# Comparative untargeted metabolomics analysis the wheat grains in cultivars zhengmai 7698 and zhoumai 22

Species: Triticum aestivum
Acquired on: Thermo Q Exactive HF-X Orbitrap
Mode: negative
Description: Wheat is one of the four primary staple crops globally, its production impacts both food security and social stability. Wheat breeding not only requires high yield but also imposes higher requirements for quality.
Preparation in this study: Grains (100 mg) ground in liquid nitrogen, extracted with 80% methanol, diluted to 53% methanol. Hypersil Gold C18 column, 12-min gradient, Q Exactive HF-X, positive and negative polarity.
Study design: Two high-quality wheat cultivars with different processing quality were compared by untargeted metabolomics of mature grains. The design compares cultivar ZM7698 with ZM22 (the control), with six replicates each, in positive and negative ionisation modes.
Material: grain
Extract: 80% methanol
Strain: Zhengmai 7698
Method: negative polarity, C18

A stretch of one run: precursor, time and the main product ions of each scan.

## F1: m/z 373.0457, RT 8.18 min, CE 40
146.9600:57 174.9554:64 208.9781:25 214.1560:9 214.1806:100 225.0098:22 228.9922:12 236.9526:10 282.9987:11 300.9989:23 304.9131:39 312.9948:10 332.9953:7 333.7093:7 340.9884:7 352.9883:11 357.0140:71 358.9992:8

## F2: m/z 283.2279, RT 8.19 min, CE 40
116.9953:5 178.9940:4 194.9880:5 214.9935:7 216.9910:11 242.9897:8 254.9881:6 262.9978:13 268.0398:6 276.7507:3 283.2287:100

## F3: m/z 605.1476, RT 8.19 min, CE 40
300.9697:100 301.0120:70 374.9463:36 440.7052:31 589.2297:37

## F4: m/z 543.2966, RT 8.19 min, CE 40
112.9845:100 175.0408:8 180.9714:15 248.9627:6 271.2278:60 300.9834:22 339.2145:67 407.2081:10 451.2476:4 543.2986:24

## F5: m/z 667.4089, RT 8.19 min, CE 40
238.0048:56 300.9647:97 301.0082:100 463.7921:53

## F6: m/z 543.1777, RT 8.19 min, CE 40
112.9845:100 121.1504:4 134.0374:6 159.0630:4 175.0403:9 180.9743:11 215.8712:34 215.8964:12 248.9649:6 271.2282:64 300.9940:15 339.2157:66 370.0542:5 407.2082:13

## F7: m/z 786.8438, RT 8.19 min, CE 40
65.0873:18 301.0035:100 483.3426:25 653.8229:23 710.5922:43

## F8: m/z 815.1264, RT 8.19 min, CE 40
63.9953:10 98.1341:10 98.8815:10 131.0328:10 157.1819:9 216.0667:100 300.9815:20 567.0356:12

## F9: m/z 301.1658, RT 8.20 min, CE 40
96.9454:4 97.0641:4 136.9317:22 164.9264:62 174.9572:10 178.1124:5 197.0036:7 213.9891:51 214.0151:15 217.0718:64 232.9163:6 240.9914:9 252.9928:8 260.9994:11 280.9864:10 284.9966:7 285.1339:29 301.1659:100

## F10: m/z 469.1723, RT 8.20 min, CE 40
93.9674:6 112.9846:44 146.9613:9 174.9568:13 179.1708:7 214.0858:100 235.1436:6 248.9621:15 265.1501:13 284.9991:9 300.9786:17 329.2473:6 333.2093:16 355.1800:60 370.7209:7 401.1920:21

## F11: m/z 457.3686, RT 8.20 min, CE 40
81.0337:19 123.0439:66 214.9544:96 300.9867:27 303.2242:8 321.2059:12 401.3474:8 457.3729:100

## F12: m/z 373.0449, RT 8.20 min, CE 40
128.9939:11 146.9603:88 150.9907:11 174.9550:100 208.9784:28 214.9307:52 214.9704:33 225.0071:53 228.9909:14 236.9545:16 248.9981:11 264.9921:15 292.9875:15 299.2411:11 300.9752:15 304.9133:66 352.9907:19 357.0141:90

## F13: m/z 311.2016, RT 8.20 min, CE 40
118.9651:4 146.9602:27 149.0962:100 174.9553:48 242.9433:4 311.2014:79

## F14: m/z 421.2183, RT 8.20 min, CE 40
112.9777:7 112.9857:20 120.9623:19 140.1489:6 148.9562:74 216.9260:6 216.9469:27 227.0169:6 284.9316:33 285.2489:27 300.9771:28 312.9913:6 333.3221:6 353.2377:23 375.3265:100 400.9910:9

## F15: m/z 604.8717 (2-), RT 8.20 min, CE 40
97.8278:14 131.6518:15 133.2613:13 223.2614:14 254.2126:17 300.9830:100 710.4947:30

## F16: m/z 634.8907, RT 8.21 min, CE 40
300.9807:100 301.0415:89 338.7930:70 433.0188:64

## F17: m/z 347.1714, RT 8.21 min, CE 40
75.0079:25 78.9044:19 96.9596:31 240.9915:41 278.9899:51 279.1674:73 300.9706:100 301.0134:88 301.1687:37 306.9831:28 326.9895:50

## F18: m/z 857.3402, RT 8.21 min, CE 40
78.9584:87 279.2360:100 300.9756:79 378.8448:49 408.9038:48 814.8560:54

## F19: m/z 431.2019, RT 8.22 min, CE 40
106.9034:9 112.9854:23 114.9884:15 130.9828:44 152.9969:34 158.9776:100 213.7756:69 213.8023:87 226.9660:65 282.9977:22 295.2300:23 300.9736:34 301.0162:19 350.9986:14 363.2192:19 390.9991:16

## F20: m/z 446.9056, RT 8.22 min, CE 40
146.9602:44 174.9554:100 216.7486:5 225.0075:10 242.9432:45 310.9308:8

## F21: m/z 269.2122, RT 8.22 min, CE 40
81.0340:3 83.0491:12 99.0804:5 116.9962:1 132.9797:2 133.1109:1 149.0293:1 154.9931:1 185.1563:3 197.1934:1 200.9987:1 223.2093:1 225.2222:10 228.9889:5 240.9926:2 248.9984:4 251.2014:11 269.2122:100

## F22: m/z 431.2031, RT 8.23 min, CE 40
78.9581:17 112.9852:31 114.9882:23 130.9825:45 152.9950:44 158.9142:11 158.9779:100 226.9650:69 282.9982:18 295.2314:24 300.9785:23 301.0141:21 317.2149:12 347.6848:11 363.2200:30 390.9883:11 410.9973:13

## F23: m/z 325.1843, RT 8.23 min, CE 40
107.0977:4 183.0116:24 197.0290:9 219.0199:4 228.9916:5 248.2597:6 256.9854:7 264.9936:14 284.9997:5 301.0086:5 304.9991:7 325.1841:100

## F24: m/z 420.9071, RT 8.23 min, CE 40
68.0851:10 112.9850:9 120.9619:20 148.9562:78 216.2114:57 216.2368:24 216.9444:41 265.1777:9 272.8121:10 284.9326:47 285.2456:16 300.9965:29 317.1162:9 340.9926:9 352.9308:11 352.9868:10 353.2362:11 375.3263:100

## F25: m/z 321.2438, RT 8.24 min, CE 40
148.0537:10 170.9515:8 174.9574:20 240.9918:16 252.9899:20 254.9877:16 272.7849:9 280.9865:18 300.9966:79 321.2482:100

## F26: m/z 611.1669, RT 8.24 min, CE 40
118.6945:45 124.4370:41 133.1975:46 133.7052:46 162.8949:43 181.3195:43 221.6148:89 221.6367:100 232.9133:43 233.6261:47 300.9961:87

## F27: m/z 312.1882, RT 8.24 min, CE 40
59.0126:20 60.0160:5 146.9605:19 147.9639:12 149.0963:100 150.0997:88 174.9553:24 175.9589:34 183.0115:6 184.0149:4 214.1736:46 244.1998:31 300.9778:11

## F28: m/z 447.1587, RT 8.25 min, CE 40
118.9653:4 146.9603:49 174.9554:100 225.0072:8 242.9434:46 310.9302:6

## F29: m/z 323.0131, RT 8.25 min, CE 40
63.9107:39 89.0146:32 96.9599:45 178.9939:65 186.9394:39 198.9052:41 216.9904:62 219.0055:53 235.0017:52 242.9893:39 254.9328:34 255.2002:100 261.2248:80 262.9953:67 279.2371:95 283.0036:72 301.0085:52 302.9897:94

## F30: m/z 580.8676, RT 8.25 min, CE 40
104.0976:25 104.9537:100 112.9850:48 136.1284:23 240.9319:69 300.9684:31 301.0031:71 308.9210:43 321.3925:24 405.3745:26

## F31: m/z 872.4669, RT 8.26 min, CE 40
90.0472:14 244.2233:16 300.9904:100 328.2057:14 709.3711:20 709.4884:22

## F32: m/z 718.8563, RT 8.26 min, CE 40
174.9578:41 216.2122:22 220.8349:100 364.3557:23 403.1683:22

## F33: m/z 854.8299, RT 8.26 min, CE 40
90.0205:12 159.0095:15 201.9136:14 300.9894:100 459.1710:12 539.4629:14 709.9688:22

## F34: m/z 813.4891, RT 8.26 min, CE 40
57.1755:15 62.4883:27 62.4914:20 62.6913:13 121.4320:13 126.8084:17 137.4910:14 137.5051:13 165.2712:15 190.7401:15 300.9983:100 710.1537:26 726.4952:16

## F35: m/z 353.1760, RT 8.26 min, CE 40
96.9588:7 120.9613:8 148.9565:19 180.0422:18 214.8588:17 216.9439:12 284.1049:10 285.2436:100

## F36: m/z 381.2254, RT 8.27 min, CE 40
126.9770:19 146.9617:54 148.9668:22 158.8927:18 174.9552:100 176.9618:99 244.9477:25 301.0052:98 313.2420:49 321.0003:36 340.9897:36

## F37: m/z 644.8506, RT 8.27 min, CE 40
64.0173:29 225.0058:39 300.9912:100 382.3712:34 554.5869:36

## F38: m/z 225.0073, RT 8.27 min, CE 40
74.9902:9 89.0232:25 140.9963:4 150.9893:4 156.9907:5 157.0112:12 176.9988:4 179.0558:5 204.9915:21 205.0063:4 208.9758:84 216.2033:10 216.2302:15 225.0065:100

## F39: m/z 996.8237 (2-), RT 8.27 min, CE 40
300.9997:100 436.3478:15 554.6617:14 710.0723:17 710.1904:24 767.2993:15

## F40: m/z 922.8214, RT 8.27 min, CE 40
300.9693:100 301.0130:98 710.0115:51 784.4281:28 825.6386:29 878.0002:26 894.5361:31

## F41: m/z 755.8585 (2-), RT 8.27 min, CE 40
104.1009:16 121.0626:13 159.6358:11 177.8333:12 233.7366:12 295.0835:13 300.9875:100 329.7886:13 368.3538:15 401.9364:12 403.7185:14 516.7739:15 709.9437:30 888.1289:16

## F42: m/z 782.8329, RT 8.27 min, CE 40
59.0838:18 142.9989:20 227.2357:20 300.3394:20 300.9769:100 301.0179:34 315.7610:18 397.2601:20 471.9552:20 571.8293:21 609.2500:21 692.7867:21 710.1078:30

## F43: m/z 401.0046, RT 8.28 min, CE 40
79.9475:15 93.9680:14 112.9846:100 136.1147:14 180.9733:17 193.8130:16 214.1461:18 262.0201:18 265.1514:40 292.9884:21 300.9892:34 340.9933:25 355.1847:33 360.9938:18 361.8138:18 381.0067:29

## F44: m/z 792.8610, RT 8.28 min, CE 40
62.4563:13 70.6195:8 84.0177:8 213.3759:100 213.4020:83 300.9763:32

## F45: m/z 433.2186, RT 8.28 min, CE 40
78.9585:10 112.9845:84 130.1301:10 132.9816:11 152.9961:21 160.9767:19 240.9929:12 284.9775:12 297.2436:100 300.9956:49 309.0026:9 310.0612:9 352.9910:12 365.2299:86 393.0025:12 413.0080:13

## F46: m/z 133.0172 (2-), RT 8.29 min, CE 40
61.9149:47 66.0545:50 71.9764:45 145.4716:43 219.2320:75 221.6181:100 221.6388:83 221.6756:50 239.8683:49

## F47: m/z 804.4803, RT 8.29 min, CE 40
78.9587:33 159.0738:17 277.2204:22 279.2367:66 281.2536:62 301.0009:100 439.4603:21 736.5105:23 778.9739:21

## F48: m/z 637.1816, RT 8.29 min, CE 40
112.9859:18 151.9212:15 216.2179:100 266.9054:11 284.3351:12 301.0102:24 376.6988:13 518.2695:14 602.4780:12

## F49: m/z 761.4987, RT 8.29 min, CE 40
78.9585:19 107.0788:23 117.8822:21 138.1028:20 279.2369:31 300.9727:100 301.0160:55 516.4103:22 709.8956:59

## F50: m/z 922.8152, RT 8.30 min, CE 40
97.9642:50 154.0251:51 171.0990:43 300.9014:47 300.9720:100 301.0198:90 337.0455:48 710.0054:44

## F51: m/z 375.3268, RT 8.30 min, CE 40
81.0334:2 102.9556:1 122.0378:1 215.0587:2 301.0047:1 331.3370:1 333.3167:7 375.3270:100

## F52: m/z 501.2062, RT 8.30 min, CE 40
92.9278:4 112.9845:100 160.9768:6 180.9741:14 214.1488:4 297.2437:88 301.0017:19 365.2309:98 433.2227:4

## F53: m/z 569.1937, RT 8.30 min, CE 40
112.9844:100 118.9923:5 168.9904:16 180.9739:12 218.9872:5 248.9607:8 268.9855:9 297.2438:43 300.9706:15 301.0146:10 318.9830:9 365.2311:48 368.9802:4 433.2206:6

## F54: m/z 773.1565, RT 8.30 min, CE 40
101.8964:45 181.9107:44 249.8555:48 253.8697:52 300.9828:100 328.0863:48 397.1232:47 619.3007:54 648.6431:44

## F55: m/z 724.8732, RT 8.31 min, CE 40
112.9850:52 300.9684:75 301.0100:100 309.7388:29 376.2639:33 479.7477:29 628.6252:34 710.3665:50

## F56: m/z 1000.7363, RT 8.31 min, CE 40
78.9583:15 123.9771:7 133.1656:8 151.8648:7 157.8380:7 158.9837:8 201.9263:7 279.2318:100 300.9649:14 301.0072:41 317.2174:8 319.0694:8 580.9175:7 709.7510:15 1000.7394:70

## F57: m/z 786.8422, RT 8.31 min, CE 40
79.0662:43 158.9818:37 207.7880:42 300.9789:100 301.0146:77 417.3836:43 450.9564:43 597.2554:48

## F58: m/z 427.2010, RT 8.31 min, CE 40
86.9859:8 112.9843:31 154.9750:8 222.9606:18 290.9500:11 300.9651:4 301.0065:14 349.1720:5 351.1918:7 381.1960:100

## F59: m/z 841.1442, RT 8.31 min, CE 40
158.9171:38 237.9652:34 300.9854:100 585.8192:37 588.3878:32 711.5712:33

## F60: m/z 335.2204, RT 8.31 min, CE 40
125.0249:4 130.9450:5 166.9950:4 213.7542:67 228.9920:4 266.9891:8 267.2368:14 294.9828:6 300.9729:12 314.9932:16 335.2209:100

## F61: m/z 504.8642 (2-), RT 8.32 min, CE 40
136.6417:16 146.9614:21 164.9259:84 174.9567:41 197.0814:19 213.7178:91 213.7574:100 213.7945:34 221.6201:35 221.6425:40 232.9166:39 279.2373:53 300.9038:44 310.9318:21 332.5532:20 464.9981:22 485.0125:31 634.4562:19

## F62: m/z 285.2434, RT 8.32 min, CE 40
78.9584:2 108.9765:1 120.9613:5 148.9566:10 178.9946:2 216.9464:2 216.9888:4 224.9985:1 239.2415:3 244.9877:4 256.9879:1 264.9946:6 267.2378:3 268.9449:1 283.2293:1 285.2436:100

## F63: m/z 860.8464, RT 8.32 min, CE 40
89.9527:46 91.9982:49 300.9896:100 660.4766:54 686.0050:55

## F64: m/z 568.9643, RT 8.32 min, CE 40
112.9844:100 160.9771:4 168.9906:9 180.9722:17 215.1879:32 218.9869:5 248.9635:11 268.9836:6 297.2433:46 300.9716:5 301.0106:5 318.9834:4 365.2303:54 433.2239:7

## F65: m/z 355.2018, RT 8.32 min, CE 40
148.0985:3 150.9446:3 190.9901:3 215.1443:4 215.1738:13 215.2126:5 215.7753:3 216.1216:6 216.1425:13 216.1640:6 218.9831:5 231.0064:4 277.7605:3 297.2429:34 300.9924:8 314.9882:8 334.9986:4 355.2025:100

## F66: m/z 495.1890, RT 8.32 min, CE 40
68.8849:4 86.9856:9 112.9845:46 118.9657:5 120.0150:4 146.9605:25 154.9750:12 174.9552:41 222.9608:20 290.9491:32 300.9916:40 331.1614:5 351.1878:7 358.9402:6 381.1957:100 427.2075:19 427.3701:5 449.1824:8

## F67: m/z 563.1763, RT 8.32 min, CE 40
61.0206:10 112.9126:9 112.9846:69 146.9618:43 154.9747:25 174.9557:94 222.9641:36 252.2060:11 290.9488:63 301.0009:54 358.9400:11 381.1969:100 427.2062:32 449.1817:14 544.4504:10

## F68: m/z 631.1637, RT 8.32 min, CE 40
174.9576:100 192.9553:56 277.1773:52 300.9510:48 301.0038:75 381.2013:72

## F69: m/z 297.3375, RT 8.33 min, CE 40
251.2377:69 279.2338:100 295.2277:56

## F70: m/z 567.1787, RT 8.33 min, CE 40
110.9756:25 112.9844:100 114.9885:16 130.9841:27 158.9776:76 226.9681:28 294.9565:30 300.9885:90 363.2187:25 545.6133:14

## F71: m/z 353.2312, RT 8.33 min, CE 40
96.9597:17 115.9180:4 120.9619:13 148.9565:43 163.1140:5 177.0927:6 180.0434:9 216.9435:27 239.2387:5 264.9909:7 266.9909:5 284.9376:4 285.2435:100 300.9611:8 301.0040:24 312.9922:6 326.1327:4 332.9988:7

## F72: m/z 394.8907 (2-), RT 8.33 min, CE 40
61.5155:13 75.5322:12 87.5291:13 95.0205:13 102.9479:64 136.3743:13 146.9379:94 159.0286:16 190.9279:100 217.0210:68 217.0474:40 374.9987:15 654.6285:13

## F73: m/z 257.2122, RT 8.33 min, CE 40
57.0336:7 140.9961:6 147.8607:5 150.9847:4 188.9985:6 211.2064:26 216.9930:11 221.1930:6 228.9911:7 236.9983:10 239.2047:13 255.1975:6 257.2123:100

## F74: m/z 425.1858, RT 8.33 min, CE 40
70.0910:5 104.9530:15 112.9853:10 158.9796:6 174.9575:15 249.2981:7 288.9377:15 300.9973:11 363.3692:8 379.1829:10 425.1852:100
